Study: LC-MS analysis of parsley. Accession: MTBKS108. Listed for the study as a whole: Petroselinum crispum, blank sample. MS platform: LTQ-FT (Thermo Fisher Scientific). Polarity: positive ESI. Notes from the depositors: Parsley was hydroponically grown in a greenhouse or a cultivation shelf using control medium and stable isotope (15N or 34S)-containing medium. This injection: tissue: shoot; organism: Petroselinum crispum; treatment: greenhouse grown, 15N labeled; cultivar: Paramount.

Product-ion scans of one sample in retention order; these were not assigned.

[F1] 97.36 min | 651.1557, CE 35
peakList <- data.frame(mz = c(271.0710, 403.1143, 433.1281, 475.2159, 519.0637, 565.1999),
  intensity = c(1000, 24, 67, 31, 613, 54))

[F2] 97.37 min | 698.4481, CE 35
peakList <- data.frame(mz = c(251.1266, 280.2063, 311.7515, 335.3029, 409.1004, 415.4452, 445.4221, 455.4983, 483.5329, 501.4257, 519.3893, 545.1147, 638.2166, 641.0156, 645.3827, 663.3453, 680.9738, 689.1063),
  intensity = c(42, 25, 32, 34, 69, 28, 31, 29, 94, 1000, 25, 24, 63, 34, 426, 147, 59, 39))

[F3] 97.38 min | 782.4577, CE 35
peakList <- data.frame(mz = c(234.9768, 279.0458, 279.9681, 309.0397, 309.8996, 323.1386, 367.2885, 521.3212, 544.3164, 583.3655, 584.4131, 585.1738, 586.0959, 619.4874, 648.9643, 747.6013, 765.0516, 765.7443),
  intensity = c(315, 217, 94, 124, 72, 196, 118, 87, 116, 82, 121, 670, 1000, 70, 70, 109, 134, 159))

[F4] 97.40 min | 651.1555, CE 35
peakList <- data.frame(mz = c(271.1167, 433.1809, 475.1457, 519.0709, 565.1124, 633.3378),
  intensity = c(1000, 46, 28, 592, 60, 26))

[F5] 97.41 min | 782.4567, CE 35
peakList <- data.frame(mz = c(234.9906, 235.9489, 278.7213, 279.8839, 309.2701, 322.9698, 353.2971, 367.0768, 368.2156, 411.1070, 412.1052, 544.0992, 585.0807, 586.0362, 609.4014, 679.4894, 747.4816, 765.3491),
  intensity = c(461, 155, 372, 142, 95, 252, 86, 107, 98, 132, 117, 86, 849, 1000, 96, 76, 134, 224))

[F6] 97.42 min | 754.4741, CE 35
peakList <- data.frame(mz = c(297.0500, 418.4046, 431.4694, 463.3213, 465.3809, 539.1973, 557.3238, 574.4737, 586.6232, 591.8535, 592.4711, 602.4894, 650.2549, 694.3949, 696.1116, 700.9904, 719.4894, 737.1447),
  intensity = c(242, 112, 156, 82, 243, 379, 1000, 247, 168, 96, 200, 81, 95, 94, 134, 92, 220, 105))

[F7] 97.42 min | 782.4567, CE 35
peakList <- data.frame(mz = c(234.9637, 236.2026, 279.1944, 309.0636, 311.1473, 325.1388, 333.0951, 367.2100, 411.4237, 432.9651, 492.9031, 544.8643, 584.4786, 585.1224, 586.2006, 587.1646, 602.5235, 747.3865),
  intensity = c(146, 99, 136, 137, 103, 118, 80, 130, 110, 79, 90, 172, 142, 675, 675, 1000, 94, 113))

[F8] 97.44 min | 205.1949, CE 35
peakList <- data.frame(mz = c(81.0238, 94.9595, 96.9202, 107.0603, 109.0740, 120.9417, 123.0536, 134.9871, 149.0285, 163.0716, 177.1297),
  intensity = c(112, 278, 21, 76, 374, 464, 131, 354, 1000, 140, 31))

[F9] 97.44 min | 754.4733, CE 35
peakList <- data.frame(mz = c(346.1201, 419.3095, 421.4478, 489.4024, 498.5752, 501.6750, 539.5027, 556.0991, 557.3140, 575.7432, 576.6857, 592.4009, 642.4285, 666.5882, 701.4990, 710.4240, 719.2809, 735.7670),
  intensity = c(104, 82, 83, 298, 77, 114, 275, 113, 1000, 88, 99, 282, 149, 91, 168, 82, 249, 153))

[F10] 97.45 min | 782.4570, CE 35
peakList <- data.frame(mz = c(235.0206, 236.1910, 279.0330, 280.0833, 281.1220, 309.8831, 324.0371, 324.9354, 366.9118, 369.1748, 409.1159, 543.0718, 544.1505, 545.0551, 585.0886, 586.1334, 587.2032, 766.3920),
  intensity = c(210, 125, 399, 213, 159, 125, 217, 127, 133, 194, 175, 203, 153, 130, 810, 635, 1000, 344))

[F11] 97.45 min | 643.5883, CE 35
peakList <- data.frame(mz = c(298.8509, 367.3433, 372.2040, 455.2462, 511.3505, 555.5158, 565.3194, 579.2900, 583.2935, 584.4333, 585.4116, 607.2977, 611.1141, 612.5125, 615.3521, 625.3676, 626.4277, 628.4340),
  intensity = c(46, 41, 43, 60, 50, 42, 40, 41, 578, 182, 53, 82, 67, 76, 49, 1000, 216, 147))

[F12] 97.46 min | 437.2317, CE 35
peakList <- data.frame(mz = c(186.8961, 191.0451, 202.9298, 245.0262, 271.1884, 283.1693, 287.0211, 296.3094, 303.1809, 337.1415, 349.1859, 351.2346, 369.1779, 377.2712, 379.3549, 381.2263, 405.1741, 419.2830),
  intensity = c(321, 185, 184, 144, 192, 689, 108, 192, 133, 290, 398, 277, 896, 244, 190, 1000, 303, 522))

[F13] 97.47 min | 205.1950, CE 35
peakList <- data.frame(mz = c(80.9300, 93.0428, 94.9120, 107.0058, 109.0258, 111.1255, 120.9935, 123.0577, 135.1144, 149.0328, 163.0428, 177.0396),
  intensity = c(82, 21, 286, 65, 362, 21, 457, 125, 415, 1000, 151, 23))

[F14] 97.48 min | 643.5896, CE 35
peakList <- data.frame(mz = c(455.9213, 513.3336, 553.4000, 555.2554, 569.4269, 583.2531, 584.5217, 599.4529, 600.8604, 607.5531, 611.2155, 612.3681, 614.3623, 615.5021, 625.2412, 626.2087, 628.3549, 629.3860),
  intensity = c(77, 63, 107, 78, 76, 902, 118, 67, 62, 80, 133, 78, 60, 69, 1000, 224, 89, 108))

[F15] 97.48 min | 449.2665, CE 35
peakList <- data.frame(mz = c(237.2197, 271.0615, 287.3197, 313.6775, 335.3092, 337.2485, 343.3694, 359.2679, 361.2518, 363.2555, 367.3163, 389.3170, 391.2090, 403.3914, 405.2094, 417.1826, 419.1081, 431.3852),
  intensity = c(113, 98, 127, 192, 115, 184, 126, 102, 422, 82, 92, 335, 684, 137, 310, 89, 174, 1000))

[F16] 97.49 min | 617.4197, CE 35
peakList <- data.frame(mz = c(197.1398, 221.1379, 282.9672, 341.2925, 377.3161, 378.2310, 392.1068, 394.2404, 408.2496, 444.0255, 486.1932, 530.4420, 544.3007, 558.6917, 560.4991, 582.1342, 600.3908, 601.2766),
  intensity = c(82, 97, 80, 88, 79, 89, 108, 137, 83, 84, 99, 84, 82, 150, 105, 124, 1000, 86))

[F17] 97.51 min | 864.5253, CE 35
peakList <- data.frame(mz = c(311.1753, 335.4032, 338.0601, 373.2260, 512.5320, 518.8835, 522.2261, 534.7993, 544.4334, 679.3568, 683.0984, 696.5168, 733.9305, 746.4883, 790.6530, 829.2205, 846.8907, 847.5081),
  intensity = c(81, 105, 69, 96, 124, 119, 122, 85, 127, 119, 331, 87, 146, 58, 95, 52, 1000, 166))

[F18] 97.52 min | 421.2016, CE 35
peakList <- data.frame(mz = c(159.0979, 162.9938, 187.0603, 203.0657, 217.1328, 287.1288, 297.0915, 319.1228, 335.2396, 337.1716, 353.2466, 361.3008, 362.3770, 363.4179, 379.2607, 385.2096, 391.2343, 403.2954),
  intensity = c(37, 22, 23, 188, 43, 1000, 42, 49, 40, 841, 22, 46, 29, 99, 25, 23, 141, 204))

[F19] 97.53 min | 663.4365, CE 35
peakList <- data.frame(mz = c(241.1972, 521.3384, 551.3075, 603.5944, 607.3804, 645.4152),
  intensity = c(71, 1000, 35, 30, 61, 52))

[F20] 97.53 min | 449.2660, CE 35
peakList <- data.frame(mz = c(207.2550, 221.1640, 226.0578, 235.1489, 287.0464, 291.0942, 294.8422, 335.1101, 337.2699, 349.2465, 361.4174, 365.2710, 380.1606, 389.4253, 391.2821, 403.2592, 431.3866, 433.2551),
  intensity = c(61, 70, 46, 81, 70, 81, 71, 52, 226, 110, 188, 51, 63, 47, 304, 93, 1000, 251))

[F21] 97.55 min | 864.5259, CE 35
peakList <- data.frame(mz = c(263.3031, 312.9423, 450.3878, 473.0599, 487.6511, 584.3222, 589.0018, 603.1430, 608.1411, 632.6068, 646.5517, 665.6912, 683.1390, 742.6995, 756.2601, 801.4520, 829.1923, 847.0461),
  intensity = c(120, 38, 93, 42, 54, 36, 89, 45, 59, 36, 36, 67, 401, 75, 37, 84, 119, 1000))

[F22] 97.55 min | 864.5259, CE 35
peakList <- data.frame(mz = c(285.0184, 407.2262, 448.4352, 467.1575, 469.2292, 479.2856, 493.1796, 573.6735, 637.6288, 661.0005, 683.8655, 734.6277, 744.1689, 807.3121, 821.5447, 829.7001, 848.0086, 848.7016),
  intensity = c(74, 97, 64, 68, 81, 87, 121, 124, 89, 63, 389, 75, 96, 73, 143, 177, 1000, 76))

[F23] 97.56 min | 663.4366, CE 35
peakList <- data.frame(mz = c(241.2019, 521.3895, 522.6707, 551.1989, 603.4205, 607.3432),
  intensity = c(82, 1000, 26, 43, 32, 104))

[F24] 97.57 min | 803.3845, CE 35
peakList <- data.frame(mz = c(326.3331, 492.7158, 551.3982, 552.3887, 553.2773, 603.8212, 685.4702, 703.8127, 713.3546, 729.2648, 740.5917, 742.6766, 743.7274, 744.6926, 757.0446, 766.9314, 784.7137, 785.5330),
  intensity = c(692, 562, 647, 318, 1000, 392, 327, 547, 355, 564, 505, 363, 499, 581, 534, 554, 648, 704))

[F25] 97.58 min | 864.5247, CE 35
peakList <- data.frame(mz = c(327.1806, 329.2730, 373.1097, 487.1568, 513.3754, 515.7626, 535.5638, 567.1135, 646.9583, 683.2167, 721.3865, 730.7664, 735.2988, 760.4010, 805.6119, 829.5643, 847.8270, 864.5162),
  intensity = c(81, 73, 73, 100, 64, 77, 141, 104, 74, 189, 67, 136, 82, 73, 141, 151, 1000, 71))

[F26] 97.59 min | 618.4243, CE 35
peakList <- data.frame(mz = c(223.1220, 235.1760, 357.1914, 364.4062, 370.2654, 374.7091, 384.6819, 393.2767, 394.2942, 399.0626, 416.2900, 432.7338, 542.4776, 544.3880, 581.9532, 582.8835, 600.3593, 601.3723),
  intensity = c(105, 78, 94, 126, 79, 81, 80, 341, 271, 123, 123, 86, 120, 84, 103, 103, 1000, 240))

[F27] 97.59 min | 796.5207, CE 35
peakList <- data.frame(mz = c(327.3446, 367.1708, 401.1962, 465.3828, 488.1833, 491.4880, 548.4996, 581.7457, 585.3848, 644.2568, 664.0992, 684.6552, 696.3154, 722.3447, 736.5059, 737.4438, 750.3230, 778.4855),
  intensity = c(321, 621, 392, 385, 329, 295, 285, 734, 652, 332, 294, 322, 686, 368, 585, 620, 823, 1000))

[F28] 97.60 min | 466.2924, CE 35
peakList <- data.frame(mz = c(259.1515, 268.0500, 270.2787, 295.2743, 300.2379, 309.9845, 321.1699, 337.2665, 361.9359, 368.0975, 388.3994, 404.6779, 408.4357, 410.1325, 421.1560, 430.5077, 447.7504, 448.4720),
  intensity = c(268, 137, 334, 160, 173, 233, 186, 314, 191, 227, 176, 159, 366, 229, 205, 193, 844, 1000))

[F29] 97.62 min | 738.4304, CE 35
peakList <- data.frame(mz = c(221.0847, 235.0413, 264.9820, 279.0916, 309.1213, 323.0071, 367.0239, 411.0354, 454.6841, 498.3164, 499.0994, 541.1296, 595.4775, 596.3288, 702.0284, 703.1147, 719.5522, 720.5761),
  intensity = c(35, 142, 75, 152, 102, 105, 118, 36, 31, 38, 63, 1000, 66, 50, 33, 52, 32, 39))

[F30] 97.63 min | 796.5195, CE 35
peakList <- data.frame(mz = c(443.1645, 454.2753, 497.2681, 546.7591, 584.3530, 608.0485, 643.4041, 654.4746, 684.5983, 700.0294, 710.4364, 725.2216, 736.5899, 737.6376, 738.6958, 743.3533, 760.6700, 778.3817),
  intensity = c(371, 341, 328, 595, 507, 370, 439, 310, 513, 354, 316, 418, 339, 639, 644, 366, 537, 1000))

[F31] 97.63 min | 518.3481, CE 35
peakList <- data.frame(mz = c(211.2297, 268.2908, 270.9590, 293.1996, 294.3074, 310.7476, 323.9891, 328.0728, 356.4354, 377.4496, 416.4117, 456.7503, 460.0043, 472.2414, 483.1282, 490.0204, 500.4579, 501.2537),
  intensity = c(70, 1000, 446, 76, 191, 139, 85, 115, 94, 89, 84, 138, 157, 121, 102, 180, 393, 83))

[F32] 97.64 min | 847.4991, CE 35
peakList <- data.frame(mz = c(490.4686, 501.4408, 505.2866, 537.4200, 543.2273, 569.3428, 659.5749, 683.6057, 685.3410, 704.5820, 717.1687, 719.6264, 732.2639, 737.2333, 761.7948, 787.9406, 829.0622, 830.7062),
  intensity = c(378, 575, 222, 312, 165, 164, 253, 180, 233, 278, 341, 169, 316, 427, 181, 389, 1000, 243))

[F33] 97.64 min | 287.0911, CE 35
peakList <- data.frame(mz = c(200.9724, 202.0385, 203.0024, 215.0677),
  intensity = c(34, 24, 1000, 23))

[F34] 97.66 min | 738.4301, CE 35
peakList <- data.frame(mz = c(221.0656, 235.0295, 264.9698, 278.9399, 309.0773, 322.9936, 367.0057, 410.7234, 498.9766, 540.3488, 541.1198, 595.4261, 596.5411, 702.1922, 703.0747, 719.4490, 720.6404),
  intensity = c(46, 214, 67, 122, 62, 108, 112, 24, 130, 57, 1000, 99, 27, 54, 63, 28, 26))

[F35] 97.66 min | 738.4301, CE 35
peakList <- data.frame(mz = c(234.9782, 236.0765, 264.7696, 278.8900, 309.2592, 322.9930, 323.9904, 353.0283, 366.8982, 499.1552, 499.9500, 541.0320, 541.9990, 596.5912, 702.7918, 703.7809, 720.6978, 721.4506),
  intensity = c(232, 134, 95, 146, 80, 210, 82, 83, 89, 156, 75, 1000, 899, 76, 94, 113, 67, 63))

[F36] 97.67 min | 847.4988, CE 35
peakList <- data.frame(mz = c(440.2998, 465.7311, 504.9874, 518.9193, 534.6045, 553.3918, 597.5833, 645.5714, 659.5330, 673.6331, 731.2441, 743.1638, 773.3519, 787.4537, 789.5594, 811.5833, 828.8538, 829.7692),
  intensity = c(330, 358, 752, 320, 637, 278, 278, 350, 532, 591, 391, 525, 390, 1000, 333, 301, 934, 617))

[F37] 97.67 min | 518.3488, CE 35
peakList <- data.frame(mz = c(149.0584, 179.8392, 194.1568, 238.1870, 267.8187, 271.0579, 294.1536, 294.9822, 384.0909, 398.2468, 430.3614, 433.2301, 434.4011, 447.0809, 459.3742, 461.3262, 476.4494, 500.3177),
  intensity = c(105, 114, 114, 124, 168, 454, 105, 107, 100, 144, 103, 264, 146, 126, 135, 155, 260, 1000))

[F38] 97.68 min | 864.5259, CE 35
peakList <- data.frame(mz = c(377.8926, 537.2768, 539.4448, 549.3629, 581.5120, 585.5668, 637.3015, 647.8015, 685.0927, 688.6615, 701.1840, 745.1581, 778.4686, 781.9883, 803.7903, 806.2337, 848.3596, 849.2184),
  intensity = c(109, 89, 214, 89, 181, 107, 89, 159, 365, 122, 205, 291, 197, 94, 135, 257, 259, 1000))

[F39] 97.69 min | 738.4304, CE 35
peakList <- data.frame(mz = c(221.1947, 234.9490, 235.8716, 265.0122, 279.0678, 279.9925, 309.1093, 310.0121, 322.9487, 324.0182, 367.2116, 498.8365, 500.0074, 541.0280, 542.1633, 702.8351, 703.6495, 721.2069),
  intensity = c(53, 269, 64, 85, 207, 43, 107, 65, 171, 57, 125, 114, 87, 1000, 784, 95, 69, 90))

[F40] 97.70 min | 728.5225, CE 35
peakList <- data.frame(mz = c(391.4595, 396.2023, 498.3370, 503.6506, 507.0266, 531.6660, 549.3698, 595.2457, 599.4560, 628.4809, 630.3152, 640.2314, 670.4788, 675.2561, 683.0397, 693.3494, 710.6624, 711.3498),
  intensity = c(62, 56, 87, 117, 58, 88, 171, 59, 1000, 57, 79, 115, 64, 74, 104, 66, 142, 495))

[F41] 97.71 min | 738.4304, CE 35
peakList <- data.frame(mz = c(234.9219, 266.9030, 278.8684, 279.8793, 281.0609, 310.0592, 310.9907, 322.9477, 324.1106, 324.9846, 367.1326, 369.0221, 541.0787, 542.0849, 543.0937, 704.2077, 722.0886, 723.1371),
  intensity = c(403, 171, 249, 184, 88, 79, 104, 140, 123, 154, 147, 111, 957, 745, 1000, 144, 131, 200))

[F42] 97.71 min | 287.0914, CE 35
peakList <- data.frame(mz = c(201.0655, 202.9462),
  intensity = c(32, 1000))

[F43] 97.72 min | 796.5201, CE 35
peakList <- data.frame(mz = c(281.0350, 293.2729, 323.1625, 381.2916, 403.4420, 437.2838, 461.2888, 489.3218, 525.4281, 587.2659, 621.4722, 625.6035, 667.5070, 709.5400, 737.5287, 751.5250, 765.3068, 779.2326),
  intensity = c(222, 223, 211, 256, 438, 240, 330, 401, 216, 243, 213, 225, 492, 261, 270, 570, 260, 1000))

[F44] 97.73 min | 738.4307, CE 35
peakList <- data.frame(mz = c(233.2338, 234.9075, 236.1307, 237.0551, 265.9228, 279.0751, 279.8749, 281.0620, 322.9853, 324.1412, 354.7899, 367.0058, 499.1218, 541.0490, 542.0374, 543.0574, 703.9448, 705.0770),
  intensity = c(102, 343, 145, 101, 74, 202, 129, 101, 196, 101, 83, 170, 176, 885, 692, 1000, 163, 212))

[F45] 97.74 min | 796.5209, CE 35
peakList <- data.frame(mz = c(344.9621, 415.0958, 453.4224, 493.6587, 545.3386, 565.3259, 577.3403, 589.3525, 599.2946, 634.2346, 645.2227, 693.3934, 706.9869, 709.9224, 719.6824, 753.3495, 779.4334, 780.7707),
  intensity = c(588, 635, 592, 528, 1000, 765, 600, 593, 800, 589, 862, 505, 699, 485, 627, 694, 979, 566))

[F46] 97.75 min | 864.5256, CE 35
peakList <- data.frame(mz = c(414.2773, 416.8978, 432.5284, 479.1263, 502.7410, 518.7916, 637.6277, 662.1104, 666.8987, 678.2651, 684.1791, 684.9622, 744.2830, 766.4921, 819.7425, 831.2089, 848.2025, 849.1939),
  intensity = c(85, 170, 113, 91, 105, 84, 84, 139, 97, 91, 123, 209, 116, 79, 75, 271, 162, 1000))

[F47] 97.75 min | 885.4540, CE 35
peakList <- data.frame(mz = c(263.0290, 351.1446, 417.2687, 435.3844, 545.3311, 557.3437, 617.5391, 647.6176, 705.8450, 721.3148, 723.5223, 750.8183, 769.3683, 797.8065, 811.2067, 825.5380, 827.8618, 849.2846),
  intensity = c(89, 107, 132, 127, 68, 168, 92, 105, 71, 1000, 106, 86, 70, 106, 122, 148, 80, 69))

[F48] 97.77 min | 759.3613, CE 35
peakList <- data.frame(mz = c(366.7282, 451.4107, 453.2582, 481.2570, 519.3440, 544.5556, 561.3773, 605.6218, 617.3000, 629.7838, 655.4240, 674.0516, 697.2921, 699.1254, 700.7415, 701.8044, 727.3398, 741.5945),
  intensity = c(104, 85, 167, 1000, 833, 110, 90, 146, 154, 136, 129, 138, 198, 142, 164, 241, 126, 520))

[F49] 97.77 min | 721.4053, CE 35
peakList <- data.frame(mz = c(271.0894, 285.1724, 342.3989, 355.3310, 363.2137, 431.0610, 459.5157, 493.2672, 509.4641, 530.4762, 591.2878, 630.3999, 657.6940, 660.5728, 661.4960, 689.4043, 702.4901, 703.3735),
  intensity = c(466, 313, 319, 449, 388, 389, 306, 408, 380, 314, 524, 472, 305, 320, 412, 599, 1000, 967))

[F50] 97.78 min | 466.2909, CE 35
peakList <- data.frame(mz = c(145.1708, 146.9508, 242.2890, 263.9839, 265.2017, 280.8228, 298.2841, 303.2231, 306.9498, 365.4454, 378.4053, 389.2314, 404.4878, 405.3976, 406.8592, 429.7192, 433.3709, 448.5037),
  intensity = c(193, 163, 449, 221, 319, 506, 201, 215, 219, 143, 483, 145, 221, 184, 181, 417, 379, 1000))

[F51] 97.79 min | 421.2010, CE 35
peakList <- data.frame(mz = c(215.1046, 217.0102, 279.0796, 287.0433, 317.1339, 318.3484, 319.1327, 328.7673, 333.2215, 336.3461, 337.1037, 361.2720, 363.3032, 374.4234, 377.2144, 391.3319, 402.7318, 403.4545),
  intensity = c(80, 89, 92, 508, 95, 79, 86, 84, 137, 143, 1000, 245, 318, 98, 68, 532, 103, 409))

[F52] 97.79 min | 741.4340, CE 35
peakList <- data.frame(mz = c(234.8781, 235.7603, 236.9026, 266.8836, 278.9982, 311.1858, 324.9954, 368.2069, 370.0660, 500.1219, 500.9937, 540.9508, 542.0898, 543.1165, 544.2584, 683.4346, 705.4939, 724.1968),
  intensity = c(245, 120, 154, 115, 186, 128, 135, 114, 131, 169, 145, 461, 1000, 907, 646, 114, 316, 117))

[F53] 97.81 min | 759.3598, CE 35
peakList <- data.frame(mz = c(289.0725, 381.3124, 391.4512, 443.1144, 473.4901, 481.3495, 487.7166, 512.9783, 519.4789, 597.2173, 649.4452, 699.7731, 713.3321, 714.4556, 723.4338, 724.5496, 726.5311, 741.2995),
  intensity = c(135, 151, 130, 128, 119, 1000, 151, 122, 319, 151, 128, 131, 151, 125, 157, 138, 118, 799))

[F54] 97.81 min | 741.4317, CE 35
peakList <- data.frame(mz = c(223.0295, 234.9449, 235.8546, 266.8993, 279.8832, 309.3742, 312.0011, 366.9489, 369.1232, 500.1511, 501.1672, 541.1316, 542.1335, 543.0844, 544.2166, 704.8129, 705.6422, 723.4517),
  intensity = c(103, 291, 150, 92, 98, 100, 140, 109, 114, 102, 101, 417, 1000, 516, 610, 157, 204, 153))

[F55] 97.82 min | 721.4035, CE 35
peakList <- data.frame(mz = c(211.1519, 347.8784, 432.2640, 435.4337, 477.1927, 479.4666, 503.5067, 519.5987, 531.4009, 537.4000, 547.2563, 549.5889, 573.3168, 619.1635, 633.3974, 661.5270, 677.2327, 703.5792),
  intensity = c(359, 415, 532, 439, 289, 388, 308, 362, 340, 432, 262, 448, 481, 461, 382, 1000, 480, 270))

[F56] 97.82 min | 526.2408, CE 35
peakList <- data.frame(mz = c(227.2485, 250.9229, 279.2705, 287.1767, 291.1968, 335.2007, 337.3582, 343.3173, 351.3725, 447.4277, 466.1930, 494.3979, 495.2747, 498.6069, 507.8102, 508.7019, 509.4371, 512.6765),
  intensity = c(93, 93, 124, 131, 124, 104, 93, 94, 124, 427, 152, 132, 192, 125, 1000, 591, 485, 158))

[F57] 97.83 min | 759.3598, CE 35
peakList <- data.frame(mz = c(481.1819, 482.4317, 512.6636, 519.4478, 545.8143, 589.4214, 591.2597, 639.5571, 659.4382, 674.1041, 701.5753, 702.3693, 707.5571, 714.4957, 723.9448, 741.4872, 742.5889, 743.2795),
  intensity = c(1000, 170, 232, 302, 156, 162, 254, 238, 156, 194, 219, 159, 306, 438, 199, 250, 396, 243))

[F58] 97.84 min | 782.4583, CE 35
peakList <- data.frame(mz = c(234.8489, 265.0487, 278.9789, 309.0154, 320.9915, 322.9127, 353.1473, 366.8492, 410.8380, 501.4797, 521.0692, 543.0660, 585.1027, 721.8788, 733.4366, 747.1873, 764.8312),
  intensity = c(124, 40, 167, 34, 41, 134, 22, 92, 67, 58, 22, 83, 1000, 31, 38, 38, 45))

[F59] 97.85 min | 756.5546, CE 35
peakList <- data.frame(mz = c(217.2346, 377.9913, 391.2545, 442.3607, 521.1191, 529.0941, 594.4770, 599.4253, 626.3074, 636.6531, 693.0969, 696.6392, 710.7349, 720.3698, 721.2352, 725.1273, 738.4787, 739.5826),
  intensity = c(371, 404, 357, 329, 405, 1000, 536, 667, 927, 877, 429, 361, 478, 621, 804, 416, 632, 451))

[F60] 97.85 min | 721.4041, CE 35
peakList <- data.frame(mz = c(209.2553, 278.8639, 401.3708, 439.7278, 459.4010, 516.3411, 523.7614, 534.5023, 538.0491, 547.5389, 549.5043, 591.6213, 642.4661, 659.3954, 662.4418, 664.6439, 703.9028, 704.8542),
  intensity = c(305, 323, 422, 364, 438, 406, 285, 472, 344, 356, 304, 283, 323, 362, 636, 286, 905, 1000))

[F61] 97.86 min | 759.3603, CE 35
peakList <- data.frame(mz = c(269.0692, 322.9355, 367.3759, 380.3306, 419.1684, 481.4675, 482.2533, 516.7080, 519.5386, 530.0042, 558.5947, 587.6052, 625.6723, 689.4782, 699.3487, 701.7861, 741.5229, 743.2003),
  intensity = c(349, 359, 368, 323, 389, 1000, 247, 248, 373, 317, 402, 409, 272, 420, 588, 297, 774, 891))

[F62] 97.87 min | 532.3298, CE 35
peakList <- data.frame(mz = c(212.9201, 267.9897, 297.3142, 308.9915, 400.0849, 445.2820, 446.2244, 473.0963, 474.2451, 476.5297, 478.2482, 488.0991, 498.2070, 507.4687, 516.4406, 517.4730, 518.2286, 518.9482),
  intensity = c(317, 533, 425, 742, 521, 315, 756, 312, 579, 536, 473, 312, 377, 741, 1000, 841, 293, 887))

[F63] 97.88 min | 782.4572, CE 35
peakList <- data.frame(mz = c(234.8651, 263.1391, 264.9078, 278.9693, 309.1800, 322.8867, 367.1055, 410.9555, 457.0286, 501.6927, 502.4387, 521.4500, 522.4234, 542.7131, 585.0831, 724.4756, 746.8942, 764.3302),
  intensity = c(246, 52, 46, 161, 69, 97, 141, 71, 28, 28, 45, 60, 74, 38, 1000, 28, 39, 116))

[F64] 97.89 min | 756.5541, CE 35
peakList <- data.frame(mz = c(293.0106, 309.3114, 333.1161, 353.2487, 361.4236, 428.2874, 502.9128, 508.0641, 566.0525, 577.5021, 578.3098, 652.3130, 669.3235, 710.3982, 720.4769, 738.4104, 739.1933, 739.8085),
  intensity = c(275, 294, 309, 273, 316, 255, 297, 374, 337, 334, 481, 318, 241, 895, 274, 1000, 547, 289))

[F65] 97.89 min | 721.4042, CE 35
peakList <- data.frame(mz = c(354.2734, 358.2585, 473.3851, 496.7446, 504.4529, 528.3782, 531.4157, 542.5026, 597.7955, 616.5232, 628.4485, 634.3936, 662.7410, 663.6045, 685.7471, 687.3539, 704.6467, 705.4203),
  intensity = c(251, 333, 233, 466, 367, 281, 388, 272, 579, 279, 234, 595, 387, 350, 1000, 366, 723, 336))

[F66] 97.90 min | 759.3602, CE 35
peakList <- data.frame(mz = c(449.3408, 462.8866, 492.7328, 495.3586, 502.8900, 578.2772, 589.2789, 595.4453, 599.5511, 609.5052, 647.7089, 657.6909, 687.3917, 701.5215, 703.5621, 725.3268, 742.3376, 743.3939),
  intensity = c(638, 326, 350, 341, 772, 297, 544, 459, 428, 568, 566, 333, 344, 314, 672, 298, 638, 1000))

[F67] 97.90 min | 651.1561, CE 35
peakList <- data.frame(mz = c(271.0242, 272.0587, 391.2374, 403.2142, 404.1121, 433.0505, 434.1523, 475.9833, 501.9984, 509.3900, 519.1251, 520.0188, 564.9310, 566.0757, 577.7305, 591.2260, 633.5004, 634.3160),
  intensity = c(756, 1000, 24, 36, 35, 23, 53, 72, 60, 26, 311, 825, 38, 112, 34, 64, 81, 24))

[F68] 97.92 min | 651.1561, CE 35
peakList <- data.frame(mz = c(271.0728, 403.1382, 433.0524, 475.1619, 519.1852, 565.0510),
  intensity = c(1000, 21, 48, 28, 684, 56))

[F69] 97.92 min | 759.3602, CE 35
peakList <- data.frame(mz = c(461.1318, 463.0463, 571.4998, 589.5945, 599.3842, 609.3527, 614.9850, 617.7189, 631.5897, 661.7423, 701.2750, 714.5214, 725.0900, 729.6871, 742.7740, 743.5362, 744.2676, 745.7200),
  intensity = c(361, 209, 214, 321, 235, 242, 248, 347, 245, 228, 717, 279, 229, 280, 1000, 804, 580, 393))

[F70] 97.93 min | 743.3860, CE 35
peakList <- data.frame(mz = c(311.3411, 369.1442, 449.1997, 467.2927, 499.2153, 505.2690, 509.2003, 542.0159, 543.2917, 544.2725, 545.2700, 579.2694, 581.6190, 682.4539, 683.5939, 697.5626, 724.6785, 725.5081),
  intensity = c(254, 245, 1000, 863, 352, 254, 336, 546, 657, 605, 262, 331, 356, 230, 243, 256, 351, 574))

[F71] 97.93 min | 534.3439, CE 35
peakList <- data.frame(mz = c(158.9884, 256.2691, 278.1058, 329.1916, 335.9742, 347.9399, 379.2955, 428.2806, 446.1120, 460.4312, 466.9502, 474.3311, 476.5401, 499.1711, 502.4179, 503.1224, 516.3596, 517.4849),
  intensity = c(132, 131, 124, 166, 118, 137, 135, 136, 133, 238, 274, 410, 189, 209, 260, 155, 1000, 182))

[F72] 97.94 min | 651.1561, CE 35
peakList <- data.frame(mz = c(271.0667, 272.0603, 379.1843, 404.1958, 407.3118, 433.7462, 434.4432, 476.1356, 502.0724, 507.4496, 519.0693, 520.1700, 565.5062, 566.2158, 577.5527, 620.4081, 633.4082, 634.4377),
  intensity = c(979, 941, 22, 40, 21, 87, 22, 32, 43, 24, 272, 1000, 45, 68, 21, 37, 117, 95))

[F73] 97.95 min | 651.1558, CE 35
peakList <- data.frame(mz = c(271.0412, 403.1591, 433.0693, 475.2227, 519.0778, 565.0460),
  intensity = c(1000, 22, 51, 33, 603, 53))

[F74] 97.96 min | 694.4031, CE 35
peakList <- data.frame(mz = c(221.0713, 234.9258, 265.0643, 277.1364, 278.9818, 309.1243, 321.1045, 323.0436, 367.1973, 412.8721, 454.9495, 497.1478, 505.3576, 634.2596, 658.1010, 658.9229, 676.3334),
  intensity = c(37, 221, 68, 22, 78, 78, 20, 102, 44, 43, 102, 1000, 22, 38, 57, 74, 56))
